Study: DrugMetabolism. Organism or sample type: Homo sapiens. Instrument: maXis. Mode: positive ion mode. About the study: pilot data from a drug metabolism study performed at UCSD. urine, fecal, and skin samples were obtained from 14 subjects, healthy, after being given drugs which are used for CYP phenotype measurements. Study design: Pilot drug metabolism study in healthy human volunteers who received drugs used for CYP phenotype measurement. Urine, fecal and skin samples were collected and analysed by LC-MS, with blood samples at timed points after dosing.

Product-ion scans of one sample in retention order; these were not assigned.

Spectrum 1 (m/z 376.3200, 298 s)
{"productMz": [376.320, 340.277, 335.220, 331.256, 314.265, 255.104, 207.145, 145.090, 141.983, 95.085],
 "height": [100, 6, 8, 7, 6, 6, 8, 7, 7, 6]}

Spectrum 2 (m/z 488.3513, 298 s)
{"productMz": [488.345, 486.332, 485.323, 472.363, 431.341, 413.339, 300.262, 299.261, 220.178, 213.159],
 "height": [100, 54, 71, 19, 20, 23, 26, 35, 19, 25]}

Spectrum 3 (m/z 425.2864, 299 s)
{"productMz": [425.287, 423.310, 423.268, 391.316, 389.342, 365.193, 363.324, 271.183, 248.064, 194.205],
 "height": [100, 16, 12, 38, 10, 12, 17, 10, 12, 10]}

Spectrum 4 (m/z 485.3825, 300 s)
{"productMz": [465.359, 449.361, 431.350, 413.344, 405.360, 405.342, 319.268, 279.231, 188.149, 99.085],
 "height": [48, 78, 100, 67, 65, 71, 54, 43, 46, 51]}

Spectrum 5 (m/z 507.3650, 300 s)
{"productMz": [507.366, 505.351, 504.354, 473.366, 471.354, 469.225, 405.343, 340.251, 339.251, 143.109],
 "height": [100, 66, 9, 11, 8, 8, 7, 9, 33, 9]}

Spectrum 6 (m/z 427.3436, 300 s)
{"productMz": [425.290, 425.219, 409.330, 392.325, 391.320, 375.323, 373.317, 365.999, 363.330, 279.228],
 "height": [100, 19, 47, 23, 30, 28, 32, 14, 34, 17]}

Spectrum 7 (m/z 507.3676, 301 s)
{"productMz": [507.366, 505.353, 461.368, 431.343, 380.257, 359.307, 340.252, 339.252, 204.010, 133.107],
 "height": [100, 37, 4, 7, 4, 5, 12, 36, 5, 5]}

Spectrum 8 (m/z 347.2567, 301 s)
{"productMz": [347.259, 345.282, 313.102, 302.022, 287.152, 285.244, 242.999, 227.176, 131.161, 95.089],
 "height": [100, 6, 6, 8, 8, 7, 8, 6, 6, 8]}

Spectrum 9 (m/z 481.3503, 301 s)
{"productMz": [481.352, 479.375, 479.335, 467.386, 429.340, 340.252, 339.253, 263.235, 221.224, 141.126],
 "height": [100, 6, 8, 4, 3, 3, 21, 2, 3, 2]}

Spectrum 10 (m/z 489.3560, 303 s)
{"productMz": [489.354, 487.337, 487.247, 486.318, 470.324, 437.345, 282.268, 243.170, 211.102, 193.120],
 "height": [100, 90, 4, 3, 3, 7, 3, 3, 3, 3]}

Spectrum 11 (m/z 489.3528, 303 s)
{"productMz": [489.355, 487.343, 473.360, 451.299, 343.265, 299.257, 281.255, 263.234, 217.195, 153.127],
 "height": [100, 48, 4, 4, 3, 5, 8, 3, 3, 3]}

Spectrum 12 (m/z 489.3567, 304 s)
{"productMz": [489.354, 487.341, 473.354, 455.348, 451.310, 377.271, 299.256, 281.254, 263.237, 211.098],
 "height": [100, 36, 5, 3, 3, 6, 6, 5, 3, 3]}

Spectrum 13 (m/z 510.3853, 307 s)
{"productMz": [508.369, 507.376, 507.336, 493.389, 492.382, 491.367, 475.379, 473.362, 339.242, 269.222],
 "height": [100, 38, 25, 47, 39, 50, 33, 35, 24, 24]}

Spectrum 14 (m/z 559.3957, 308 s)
{"productMz": [559.393, 557.390, 556.367, 537.277, 396.291, 245.146, 238.111, 205.163, 191.086, 135.119],
 "height": [100, 64, 15, 8, 9, 7, 7, 7, 7, 6]}

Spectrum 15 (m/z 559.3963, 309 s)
{"productMz": [559.398, 557.377, 513.477, 503.404, 477.377, 345.163, 342.126, 340.252, 265.181, 141.090],
 "height": [100, 56, 7, 9, 7, 7, 7, 7, 8, 8]}

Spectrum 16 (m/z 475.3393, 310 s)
{"productMz": [475.338, 473.331, 473.266, 455.364, 441.372, 417.392, 361.272, 299.266, 251.201, 183.140],
 "height": [100, 14, 6, 5, 5, 6, 5, 6, 5, 5]}

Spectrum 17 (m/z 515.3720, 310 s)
{"productMz": [515.371, 513.507, 513.355, 499.381, 498.358, 463.358, 431.389, 393.276, 373.220, 138.144],
 "height": [100, 8, 71, 17, 7, 6, 6, 6, 5, 5]}

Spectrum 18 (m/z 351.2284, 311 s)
{"productMz": [351.225, 349.178, 335.293, 314.017, 255.087, 224.053, 161.127, 145.100, 99.062, 82.073],
 "height": [100, 41, 56, 33, 33, 42, 34, 32, 48, 34]}

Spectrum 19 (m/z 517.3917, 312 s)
{"productMz": [515.370, 514.362, 501.391, 500.375, 499.377, 403.290, 401.266, 365.247, 359.288, 350.257],
 "height": [100, 9, 7, 11, 31, 8, 6, 7, 7, 9]}

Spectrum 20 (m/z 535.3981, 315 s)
{"productMz": [535.398, 533.380, 532.371, 341.253, 340.254, 339.251, 337.234, 312.252, 294.242, 219.137],
 "height": [100, 32, 4, 5, 20, 85, 10, 9, 10, 4]}

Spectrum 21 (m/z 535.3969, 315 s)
{"productMz": [535.398, 533.381, 532.367, 519.413, 340.254, 339.251, 337.237, 312.255, 294.245, 219.135],
 "height": [100, 18, 3, 2, 13, 73, 3, 2, 4, 4]}

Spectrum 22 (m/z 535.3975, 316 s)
{"productMz": [535.398, 533.380, 532.360, 340.254, 339.251, 219.138],
 "height": [100, 21, 2, 13, 54, 4]}

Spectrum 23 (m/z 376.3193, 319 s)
{"productMz": [376.320, 335.291, 256.228, 255.089, 225.026, 206.199, 206.010, 195.891, 163.111, 131.086],
 "height": [100, 2, 2, 2, 3, 2, 3, 3, 3, 2]}

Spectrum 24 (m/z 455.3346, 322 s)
{"productMz": [455.336, 453.353, 453.274, 439.374, 421.372, 419.349, 404.357, 199.169, 137.135, 95.089],
 "height": [100, 7, 4, 11, 4, 4, 5, 6, 4, 4]}

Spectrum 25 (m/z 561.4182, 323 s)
{"productMz": [561.413, 559.395, 558.384, 498.266, 425.191, 339.248, 337.234, 327.340, 310.312, 282.284],
 "height": [100, 46, 6, 4, 3, 8, 8, 4, 3, 5]}

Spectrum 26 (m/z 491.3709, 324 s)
{"productMz": [491.372, 489.355, 476.394, 475.372, 457.369, 415.362, 331.236, 321.242, 303.233, 209.114],
 "height": [100, 57, 4, 7, 3, 4, 4, 4, 6, 8]}

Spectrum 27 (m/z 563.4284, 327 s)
{"productMz": [563.428, 561.412, 560.403, 341.259, 340.254, 339.251, 247.168],
 "height": [100, 31, 5, 2, 13, 56, 8]}

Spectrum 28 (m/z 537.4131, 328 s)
{"productMz": [537.412, 535.394, 521.429, 519.397, 503.407, 340.257, 339.251, 299.260, 255.154, 223.170],
 "height": [100, 18, 5, 4, 5, 4, 12, 3, 4, 3]}

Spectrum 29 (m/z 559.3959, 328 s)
{"productMz": [559.397, 557.387, 340.257, 339.252, 247.168],
 "height": [28, 8, 7, 100, 15]}

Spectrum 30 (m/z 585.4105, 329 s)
{"productMz": [585.411, 583.393, 583.260, 362.238, 361.232, 339.251],
 "height": [94, 9, 9, 23, 100, 5]}

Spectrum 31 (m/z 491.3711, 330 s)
{"productMz": [491.372, 489.356, 321.242, 303.232, 275.198, 240.165, 239.163, 212.134, 211.132, 209.113],
 "height": [100, 17, 4, 7, 4, 2, 22, 2, 34, 3]}

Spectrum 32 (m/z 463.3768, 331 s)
{"productMz": [463.376, 461.364, 461.150, 449.361, 447.357, 399.350, 336.137, 323.265, 303.228, 97.099],
 "height": [100, 7, 2, 2, 2, 2, 2, 2, 3, 2]}

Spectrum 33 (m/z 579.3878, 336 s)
{"productMz": [579.385, 577.483, 577.440, 558.468, 434.515, 349.344, 230.142, 183.142, 165.127, 147.119],
 "height": [97, 100, 36, 16, 11, 11, 11, 12, 12, 11]}

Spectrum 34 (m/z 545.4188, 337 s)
{"productMz": [543.402, 542.393, 531.444, 529.423, 511.422, 488.425, 281.246, 237.180, 209.195, 83.089],
 "height": [100, 20, 7, 12, 7, 9, 8, 7, 10, 8]}

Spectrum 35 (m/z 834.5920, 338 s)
{"productMz": [834.604, 185.078, 184.075],
 "height": [38, 11, 100]}

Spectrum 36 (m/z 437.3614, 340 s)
{"productMz": [437.362, 403.350, 394.407, 391.352, 279.226, 251.234, 217.197, 169.124, 111.128, 97.102],
 "height": [100, 7, 7, 7, 6, 6, 7, 7, 5, 10]}

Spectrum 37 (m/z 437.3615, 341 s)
{"productMz": [437.360, 435.357, 417.347, 403.359, 391.358, 383.338, 237.224, 197.157, 151.115, 133.064],
 "height": [100, 12, 19, 28, 15, 9, 8, 8, 9, 8]}

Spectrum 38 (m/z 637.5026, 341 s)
{"productMz": [637.499, 635.486, 635.445, 635.353, 634.475, 478.299, 460.385, 359.248, 251.087, 181.083],
 "height": [100, 13, 18, 7, 26, 7, 8, 8, 6, 8]}

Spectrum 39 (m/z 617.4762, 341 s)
{"productMz": [617.473, 615.460, 614.458, 540.006, 477.984, 339.251, 337.234, 299.261, 281.241],
 "height": [100, 83, 5, 11, 3, 7, 7, 5, 3]}

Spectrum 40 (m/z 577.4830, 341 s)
{"productMz": [577.479, 575.462, 575.396, 574.500, 560.476, 559.473, 557.457, 539.380, 391.360, 279.231],
 "height": [100, 50, 28, 26, 28, 44, 60, 22, 82, 22]}

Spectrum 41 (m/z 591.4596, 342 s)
{"productMz": [591.458, 589.444, 588.558, 577.480, 575.464, 573.457, 559.478, 391.357, 339.250, 279.233],
 "height": [100, 25, 11, 12, 17, 10, 14, 11, 19, 14]}

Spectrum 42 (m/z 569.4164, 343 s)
{"productMz": [569.421, 567.402, 566.621, 566.444, 551.478, 537.349, 533.475, 533.450, 310.311, 125.097],
 "height": [100, 5, 4, 4, 4, 3, 4, 3, 4, 4]}

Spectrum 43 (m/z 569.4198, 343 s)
{"productMz": [569.417, 567.387, 566.570, 566.374, 551.467, 513.433, 282.275, 281.248, 155.111, 97.105],
 "height": [100, 6, 4, 4, 4, 4, 4, 4, 7, 4]}

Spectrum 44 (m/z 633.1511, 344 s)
{"productMz": [633.149, 631.453, 615.452, 373.100, 372.107, 357.066, 356.070, 355.074, 224.064, 223.060],
 "height": [100, 8, 5, 5, 7, 5, 4, 3, 6, 8]}

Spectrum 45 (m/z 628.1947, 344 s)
{"productMz": [445.119, 372.107, 371.102, 357.067, 356.078, 355.070, 297.081, 281.051, 225.045, 223.066],
 "height": [26, 19, 100, 14, 21, 98, 21, 17, 17, 51]}

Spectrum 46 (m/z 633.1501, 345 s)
{"productMz": [633.152, 631.451, 630.234, 432.084, 373.094, 372.113, 357.069, 355.069, 332.105, 331.098],
 "height": [100, 10, 7, 4, 6, 5, 9, 4, 6, 5]}

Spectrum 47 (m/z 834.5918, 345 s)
{"productMz": [834.591, 832.588, 817.583, 816.578, 492.480, 264.266, 243.106, 236.238, 184.075, 146.981],
 "height": [34, 27, 12, 25, 21, 17, 10, 14, 100, 10]}

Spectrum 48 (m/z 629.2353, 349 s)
{"productMz": [629.231, 626.437, 625.635, 595.427, 414.212, 343.105, 332.106, 331.103, 225.047, 193.988],
 "height": [27, 10, 9, 9, 9, 17, 9, 100, 9, 8]}

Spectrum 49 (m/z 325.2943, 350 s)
{"productMz": [325.293, 323.157, 285.136, 262.222, 257.099, 251.909, 216.889, 161.097, 127.151, 123.116],
 "height": [100, 3, 4, 4, 6, 4, 3, 5, 4, 3]}

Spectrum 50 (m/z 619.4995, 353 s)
{"productMz": [619.493, 617.474, 616.458, 558.019, 540.003, 477.988, 475.991, 455.991, 339.246, 337.235],
 "height": [100, 95, 11, 11, 19, 9, 6, 7, 8, 24]}

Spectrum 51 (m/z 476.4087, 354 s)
{"productMz": [476.404, 459.424, 459.362, 443.389, 435.052, 419.245, 363.167, 285.943, 251.162, 97.104],
 "height": [100, 11, 10, 11, 12, 19, 17, 13, 10, 12]}

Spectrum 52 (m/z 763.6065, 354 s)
{"productMz": [761.574, 761.488, 760.569, 759.578, 619.500, 395.306, 394.300, 393.298, 185.078, 184.074],
 "height": [4, 4, 5, 6, 4, 6, 19, 100, 5, 53]}

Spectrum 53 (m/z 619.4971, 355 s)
{"productMz": [619.491, 617.476, 617.400, 558.020, 540.005, 477.988, 340.258, 339.252, 337.235, 290.928],
 "height": [100, 82, 6, 8, 14, 5, 6, 28, 7, 4]}

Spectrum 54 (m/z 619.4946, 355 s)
{"productMz": [619.491, 617.474, 558.016, 540.001, 477.996, 413.979, 352.941, 340.256, 339.251, 337.236],
 "height": [100, 41, 3, 8, 2, 3, 2, 5, 23, 5]}

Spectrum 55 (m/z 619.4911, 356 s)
{"productMz": [619.491, 617.474, 616.457, 558.009, 540.007, 477.991, 340.256, 339.253, 338.244, 337.235],
 "height": [100, 26, 3, 1, 3, 3, 6, 20, 1, 4]}

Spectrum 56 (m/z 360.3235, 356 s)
{"productMz": [360.322, 358.371, 348.157, 226.008, 214.031, 184.888, 183.012, 170.992, 158.961],
 "height": [100, 7, 6, 6, 6, 10, 9, 7, 6]}

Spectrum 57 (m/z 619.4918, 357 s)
{"productMz": [619.492, 617.476, 558.022, 540.009, 477.989, 413.975, 340.254, 339.252, 338.244, 337.232],
 "height": [100, 30, 2, 4, 1, 1, 5, 24, 2, 5]}

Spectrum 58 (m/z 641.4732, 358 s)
{"productMz": [641.469, 639.455, 638.586, 637.357, 603.348, 371.242, 364.171, 363.250, 362.237, 361.234],
 "height": [100, 32, 9, 7, 8, 7, 8, 7, 28, 70]}

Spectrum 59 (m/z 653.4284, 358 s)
{"productMz": [653.428, 651.432, 634.426, 409.224, 393.196, 392.201, 391.201, 373.190, 371.143, 230.045],
 "height": [53, 8, 9, 9, 24, 20, 100, 21, 8, 8]}

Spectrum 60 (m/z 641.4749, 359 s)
{"productMz": [641.475, 639.445, 638.446, 602.423, 397.233, 362.237, 361.232, 359.222, 311.294, 80.950],
 "height": [100, 10, 5, 5, 6, 13, 57, 8, 8, 5]}

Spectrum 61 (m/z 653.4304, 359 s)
{"productMz": [653.437, 619.453, 394.207, 393.191, 392.203, 391.203, 389.188, 375.191, 373.191, 371.170],
 "height": [81, 14, 28, 34, 36, 100, 17, 18, 25, 17]}

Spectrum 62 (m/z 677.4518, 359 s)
{"productMz": [677.455, 675.521, 643.470, 642.480, 642.426, 641.468, 639.463, 575.429, 361.233, 311.139],
 "height": [28, 13, 12, 54, 14, 100, 18, 11, 36, 11]}

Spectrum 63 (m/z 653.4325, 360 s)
{"productMz": [653.433, 394.191, 393.200, 392.197, 391.197, 373.189, 299.259, 281.253, 263.236, 245.226],
 "height": [47, 10, 40, 22, 100, 34, 14, 14, 14, 11]}

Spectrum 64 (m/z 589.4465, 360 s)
{"productMz": [589.441, 587.551, 587.452, 587.408, 575.472, 337.236, 310.308, 309.338, 299.137, 174.120],
 "height": [100, 8, 3, 3, 3, 8, 2, 3, 7, 2]}

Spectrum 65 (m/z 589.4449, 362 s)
{"productMz": [589.442, 587.547, 587.426, 586.438, 551.400, 337.237, 337.169, 309.134, 299.141, 285.148],
 "height": [100, 28, 6, 6, 5, 5, 7, 5, 11, 6]}

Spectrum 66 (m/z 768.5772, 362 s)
{"productMz": [766.537, 601.472, 599.490, 597.454, 319.226, 227.192, 224.981, 184.074, 184.047, 136.049],
 "height": [10, 11, 5, 4, 6, 6, 5, 100, 4, 4]}

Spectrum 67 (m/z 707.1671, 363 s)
{"productMz": [707.172, 705.552, 430.088, 374.106, 373.099, 372.104, 371.114, 361.025, 357.061, 355.067],
 "height": [100, 2, 2, 2, 5, 6, 4, 2, 4, 2]}

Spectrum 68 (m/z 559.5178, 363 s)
{"productMz": [559.520, 557.440, 525.365, 521.362, 502.471, 490.387, 347.280, 311.298, 265.215, 123.919],
 "height": [100, 18, 3, 2, 3, 2, 2, 2, 2, 2]}

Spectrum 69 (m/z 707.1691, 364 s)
{"productMz": [707.170, 447.124, 431.089, 373.110, 372.100, 357.068, 356.072, 355.070, 297.083, 223.065],
 "height": [100, 5, 3, 2, 3, 3, 2, 3, 2, 2]}

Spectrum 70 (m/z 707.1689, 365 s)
{"productMz": [707.169, 703.572, 702.496, 647.453, 373.103, 356.079, 355.060, 301.071, 225.044, 223.065],
 "height": [100, 6, 5, 6, 7, 6, 7, 6, 6, 5]}

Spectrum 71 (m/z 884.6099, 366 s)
{"productMz": [884.603, 881.739, 756.502, 739.353, 727.373, 722.545, 559.513, 383.951, 365.126, 332.279],
 "height": [100, 6, 5, 5, 5, 7, 6, 5, 5, 5]}

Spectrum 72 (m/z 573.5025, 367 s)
{"productMz": [573.498, 571.434, 571.365, 570.438, 559.481, 479.381, 279.232, 165.125, 141.097, 106.076],
 "height": [100, 17, 8, 14, 13, 10, 12, 8, 8, 8]}

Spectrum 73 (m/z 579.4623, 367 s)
{"productMz": [577.480, 576.463, 561.485, 559.468, 542.465, 541.462, 527.478, 477.397, 449.356, 419.388],
 "height": [55, 38, 48, 100, 41, 43, 38, 36, 42, 49]}

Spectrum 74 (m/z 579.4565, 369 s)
{"productMz": [579.456, 577.479, 576.469, 562.488, 561.488, 559.472, 544.479, 543.473, 541.460, 405.379],
 "height": [100, 33, 12, 13, 13, 35, 12, 20, 22, 14]}

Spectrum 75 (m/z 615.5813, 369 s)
{"productMz": [615.578, 613.445, 597.443, 559.511, 341.204, 339.249, 321.234, 319.224, 309.182, 185.138],
 "height": [100, 32, 8, 9, 9, 20, 8, 13, 9, 9]}

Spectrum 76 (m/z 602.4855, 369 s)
{"productMz": [602.482, 600.465, 599.465, 569.429, 441.255, 305.051, 291.240, 281.184, 193.019, 135.117],
 "height": [30, 63, 100, 10, 9, 10, 11, 9, 10, 11]}

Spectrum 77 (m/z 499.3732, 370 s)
{"productMz": [499.373, 497.335, 497.242, 388.064, 381.305, 369.199, 297.106, 175.154, 163.150, 95.054],
 "height": [100, 13, 9, 8, 10, 9, 8, 8, 12, 11]}

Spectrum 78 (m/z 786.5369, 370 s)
{"productMz": [786.534, 784.585, 783.569, 619.495, 559.520, 219.174, 185.077, 184.075],
 "height": [6, 50, 4, 12, 3, 12, 11, 100]}

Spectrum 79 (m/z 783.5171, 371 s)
{"productMz": [781.550, 780.548, 722.474, 619.496, 597.494, 219.176, 184.074],
 "height": [6, 3, 3, 4, 5, 8, 100]}

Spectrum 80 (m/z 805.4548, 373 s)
{"productMz": [803.368, 788.437, 787.439, 747.505, 624.488, 300.143, 299.133, 297.117, 185.077, 184.075],
 "height": [12, 9, 15, 19, 10, 21, 16, 11, 11, 100]}

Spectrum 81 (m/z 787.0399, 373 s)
{"productMz": [787.040, 784.583, 732.510, 619.512, 429.217, 392.204, 280.029, 185.079, 184.075],
 "height": [8, 47, 4, 6, 3, 3, 3, 8, 100]}

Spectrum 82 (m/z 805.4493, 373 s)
{"productMz": [803.537, 803.402, 788.444, 787.452, 768.355, 733.298, 623.506, 300.142, 299.138, 184.074],
 "height": [11, 9, 18, 13, 9, 10, 9, 13, 86, 100]}

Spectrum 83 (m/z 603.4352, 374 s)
{"productMz": [603.440, 601.480, 600.466, 569.408, 371.252, 338.808, 324.206, 299.143, 269.113, 118.085],
 "height": [100, 95, 17, 15, 16, 15, 27, 14, 15, 15]}

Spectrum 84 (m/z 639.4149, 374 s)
{"productMz": [636.445, 604.437, 603.435, 602.434, 601.425, 361.234, 359.223, 343.227, 324.221, 305.060],
 "height": [14, 27, 100, 14, 21, 11, 11, 11, 10, 10]}

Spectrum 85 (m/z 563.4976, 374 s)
{"productMz": [561.519, 561.490, 561.445, 560.516, 560.475, 528.476, 527.388, 525.393, 369.323, 282.276],
 "height": [40, 33, 28, 100, 21, 19, 17, 19, 20, 18]}

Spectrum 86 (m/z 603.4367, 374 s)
{"productMz": [603.442, 601.476, 601.399, 600.476, 523.330, 517.271, 324.202, 267.139, 194.993, 123.120],
 "height": [84, 100, 19, 21, 14, 17, 18, 17, 15, 14]}

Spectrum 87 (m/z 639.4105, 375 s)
{"productMz": [637.428, 604.450, 603.587, 603.440, 601.407, 595.455, 571.266, 481.251, 421.260, 287.239],
 "height": [16, 34, 13, 100, 18, 19, 15, 14, 13, 15]}

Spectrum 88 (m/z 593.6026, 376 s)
{"productMz": [593.597, 591.414, 590.433, 328.338, 327.342, 312.311, 311.313, 310.310, 309.329, 124.123],
 "height": [90, 12, 9, 9, 61, 7, 38, 100, 38, 8]}

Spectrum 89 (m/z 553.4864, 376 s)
{"productMz": [551.634, 551.513, 551.417, 550.631, 536.487, 535.480, 517.460, 490.473, 489.461, 471.454],
 "height": [47, 8, 17, 100, 6, 17, 28, 11, 17, 7]}

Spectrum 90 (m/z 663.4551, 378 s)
{"productMz": [663.451, 625.484, 625.408, 624.460, 623.474, 608.398, 607.390, 551.324, 495.267, 208.905],
 "height": [100, 32, 25, 34, 18, 20, 65, 48, 55, 16]}

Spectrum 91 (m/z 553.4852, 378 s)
{"productMz": [551.633, 551.404, 550.627, 517.464, 507.985, 499.443, 245.990, 165.133, 141.130, 85.070],
 "height": [56, 9, 100, 10, 4, 5, 5, 5, 4, 4]}

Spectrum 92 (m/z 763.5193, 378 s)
{"productMz": [761.579, 760.431, 759.579, 759.534, 601.488, 581.409, 581.230, 184.075, 101.073, 86.097],
 "height": [11, 11, 21, 11, 16, 11, 11, 100, 27, 12]}

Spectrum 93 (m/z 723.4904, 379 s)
{"productMz": [687.451, 686.437, 685.435, 685.377, 664.459, 663.456, 607.376, 551.329, 337.275],
 "height": [7, 31, 100, 5, 9, 15, 5, 14, 3]}

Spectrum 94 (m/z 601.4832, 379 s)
{"productMz": [601.479, 599.462, 599.397, 503.404, 302.212, 299.258, 281.253, 245.230, 234.197, 97.107],
 "height": [100, 18, 12, 8, 9, 15, 13, 13, 11, 10]}

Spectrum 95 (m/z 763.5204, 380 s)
{"productMz": [759.640, 705.482, 663.484, 625.428, 601.510, 383.024, 184.075, 161.173, 102.074, 101.072],
 "height": [8, 8, 8, 8, 8, 8, 68, 8, 13, 100]}

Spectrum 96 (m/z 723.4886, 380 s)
{"productMz": [687.447, 686.439, 685.433, 664.456, 663.459, 607.392, 552.329, 551.327, 495.263],
 "height": [5, 38, 100, 7, 16, 7, 4, 4, 6]}

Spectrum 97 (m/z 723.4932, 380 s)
{"productMz": [687.442, 686.437, 685.434, 664.458, 663.454, 608.391, 607.397, 552.331, 551.336, 495.262],
 "height": [5, 35, 100, 6, 15, 4, 6, 3, 6, 5]}

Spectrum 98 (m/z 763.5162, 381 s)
{"productMz": [760.579, 759.579, 705.483, 678.980, 476.344, 437.211, 361.784, 236.931, 184.074, 101.073],
 "height": [6, 23, 12, 7, 6, 7, 8, 8, 57, 100]}

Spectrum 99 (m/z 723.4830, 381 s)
{"productMz": [687.442, 686.441, 685.436, 664.452, 663.453, 608.394, 607.391, 551.324, 495.261],
 "height": [10, 24, 100, 6, 14, 4, 7, 5, 6]}

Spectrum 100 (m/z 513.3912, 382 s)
{"productMz": [513.393, 511.458, 489.807, 363.007, 344.148, 229.075, 227.171, 225.878, 175.043, 166.088],
 "height": [100, 9, 11, 8, 9, 8, 8, 10, 8, 8]}

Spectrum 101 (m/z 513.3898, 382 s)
{"productMz": [513.395, 510.321, 501.788, 479.478, 399.197, 343.186, 339.183, 323.820, 123.044, 80.950],
 "height": [100, 11, 11, 11, 9, 10, 11, 10, 9, 9]}

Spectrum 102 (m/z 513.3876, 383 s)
{"productMz": [513.388, 511.350, 510.339, 502.859, 490.964, 481.361, 455.239, 290.827, 267.270, 125.134],
 "height": [100, 10, 12, 9, 7, 8, 8, 8, 8, 9]}

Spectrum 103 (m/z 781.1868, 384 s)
{"productMz": [781.188, 722.547, 372.109, 371.103, 357.077, 355.070, 300.061, 299.059, 184.074, 124.089],
 "height": [100, 11, 15, 7, 10, 20, 7, 10, 74, 8]}

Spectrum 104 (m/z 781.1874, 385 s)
{"productMz": [781.190, 505.106, 430.091, 373.100, 372.108, 371.106, 357.067, 356.068, 355.067, 184.074],
 "height": [100, 4, 4, 5, 7, 12, 5, 6, 4, 32]}

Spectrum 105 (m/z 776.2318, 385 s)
{"productMz": [430.083, 429.091, 373.101, 372.104, 371.101, 356.071, 355.070, 299.059, 281.051, 184.073],
 "height": [26, 42, 23, 32, 100, 33, 79, 31, 37, 40]}

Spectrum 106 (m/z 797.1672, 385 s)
{"productMz": [795.600, 794.599, 793.597, 755.339, 686.440, 685.444, 235.099, 206.889, 184.073, 179.036],
 "height": [48, 35, 12, 14, 12, 11, 12, 13, 100, 12]}

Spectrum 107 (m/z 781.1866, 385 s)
{"productMz": [781.187, 721.478, 373.099, 372.102, 371.104, 357.067, 355.067, 299.063, 224.063, 184.074],
 "height": [100, 3, 8, 12, 10, 5, 6, 4, 5, 36]}

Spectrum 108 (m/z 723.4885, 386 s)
{"productMz": [687.433, 686.438, 685.434, 664.463, 663.453, 607.392, 553.328, 551.320, 495.275, 383.138],
 "height": [9, 38, 100, 9, 20, 9, 3, 5, 6, 5]}

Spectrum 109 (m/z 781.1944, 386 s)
{"productMz": [781.186, 663.473, 445.120, 431.103, 373.100, 372.103, 371.101, 355.064, 301.059, 184.074],
 "height": [100, 6, 4, 5, 14, 8, 10, 5, 6, 61]}

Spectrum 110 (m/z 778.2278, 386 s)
{"productMz": [445.115, 429.089, 373.101, 371.103, 359.029, 355.073, 299.061, 297.083, 223.065, 184.078],
 "height": [46, 35, 41, 95, 37, 100, 69, 73, 42, 46]}

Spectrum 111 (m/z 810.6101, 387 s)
{"productMz": [810.601, 807.576, 806.546, 641.480, 624.505, 598.918, 184.075],
 "height": [55, 3, 4, 3, 4, 4, 100]}

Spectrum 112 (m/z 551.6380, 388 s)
{"productMz": [548.446, 519.495, 515.486, 507.478, 501.469, 446.331, 292.048, 277.138, 221.230, 134.101],
 "height": [55, 54, 53, 81, 87, 51, 55, 100, 56, 57]}

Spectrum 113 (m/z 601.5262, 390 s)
{"productMz": [601.533, 599.464, 599.390, 485.342, 459.339, 266.847, 240.918, 175.041, 139.058, 97.100],
 "height": [100, 64, 20, 14, 20, 18, 13, 15, 13, 21]}

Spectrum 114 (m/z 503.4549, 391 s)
{"productMz": [503.448, 501.387, 501.349, 467.939, 448.362, 385.010, 318.969, 239.092, 218.045, 80.951],
 "height": [100, 20, 20, 10, 9, 13, 9, 10, 10, 15]}

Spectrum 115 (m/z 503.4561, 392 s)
{"productMz": [503.453, 464.462, 443.024, 431.236, 416.387, 218.919, 216.921, 210.090, 188.017, 126.056],
 "height": [100, 8, 9, 8, 11, 8, 10, 8, 8, 8]}

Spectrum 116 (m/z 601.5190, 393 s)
{"productMz": [601.527, 599.464, 598.426, 459.339, 321.242, 289.945, 277.823, 265.269, 257.218, 208.914],
 "height": [100, 15, 13, 10, 27, 11, 11, 11, 14, 14]}

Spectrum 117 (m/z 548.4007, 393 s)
{"productMz": [546.501, 546.450, 546.395, 545.452, 298.347, 282.819, 165.087, 160.090, 137.133, 127.112],
 "height": [67, 53, 49, 100, 96, 49, 46, 47, 43, 43]}

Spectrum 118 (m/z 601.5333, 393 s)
{"productMz": [601.532, 599.462, 599.352, 598.452, 485.364, 399.222, 312.867, 298.244, 195.995, 185.116],
 "height": [100, 18, 11, 10, 10, 9, 9, 8, 11, 10]}
